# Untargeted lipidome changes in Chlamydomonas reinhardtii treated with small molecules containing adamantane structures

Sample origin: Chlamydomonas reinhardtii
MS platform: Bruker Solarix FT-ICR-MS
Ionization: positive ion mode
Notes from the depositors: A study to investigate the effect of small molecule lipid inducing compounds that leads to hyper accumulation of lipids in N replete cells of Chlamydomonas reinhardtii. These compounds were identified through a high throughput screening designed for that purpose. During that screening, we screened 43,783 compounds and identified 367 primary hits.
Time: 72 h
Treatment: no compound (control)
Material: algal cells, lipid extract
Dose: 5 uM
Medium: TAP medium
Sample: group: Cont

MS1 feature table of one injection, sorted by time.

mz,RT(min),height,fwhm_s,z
275.696,20.26,1.9e6,22,2
569.392,20.26,1.9e6,22,-
1932.505,20.27,5.1e6,7,-
1940.873,20.27,4.6e6,7,-
551.383,20.27,4.5e6,21,1
1928.310,20.31,4.2e6,6,-
647.224,20.40,2.4e6,5,-
647.269,20.42,2.8e6,5,-
892.611,20.45,1.7e6,12,-
1940.870,20.48,4.6e6,9,-
647.190,20.48,2.4e6,6,-
646.836,20.50,2.0e6,5,-
1928.351,20.53,4.2e6,9,-
1945.088,20.53,2.8e6,9,-
647.325,20.53,2.6e6,3,-
797.531,20.55,1.9e6,9,-
647.279,20.57,2.8e6,4,-
646.812,20.57,2.2e6,4,-
1936.721,20.58,5.8e6,9,-
765.415,20.58,3.1e6,9,1
796.430,20.58,1.7e6,15,1
848.543,20.59,2.5e6,24,-
765.374,20.59,2.1e6,11,1
892.624,20.59,2.0e6,17,-
1940.911,20.60,4.6e6,11,-
1945.124,20.60,2.9e6,11,-
796.515,20.60,2.5e6,12,1
892.566,20.60,2.1e6,21,1
848.485,20.60,1.9e6,25,1
766.577,20.60,1.7e6,6,-
1932.552,20.61,5.2e6,8,-
1928.388,20.61,4.3e6,9,-
380.219,20.61,4.2e6,11,2
765.324,20.61,1.8e6,11,1
761.440,20.62,6.9e6,8,-
1505.904,20.62,4.0e6,15,-
1505.476,20.62,2.3e6,11,-
796.483,20.62,1.8e6,17,-
748.432,20.62,1.8e6,9,1
462.238,20.63,4.0e6,11,2
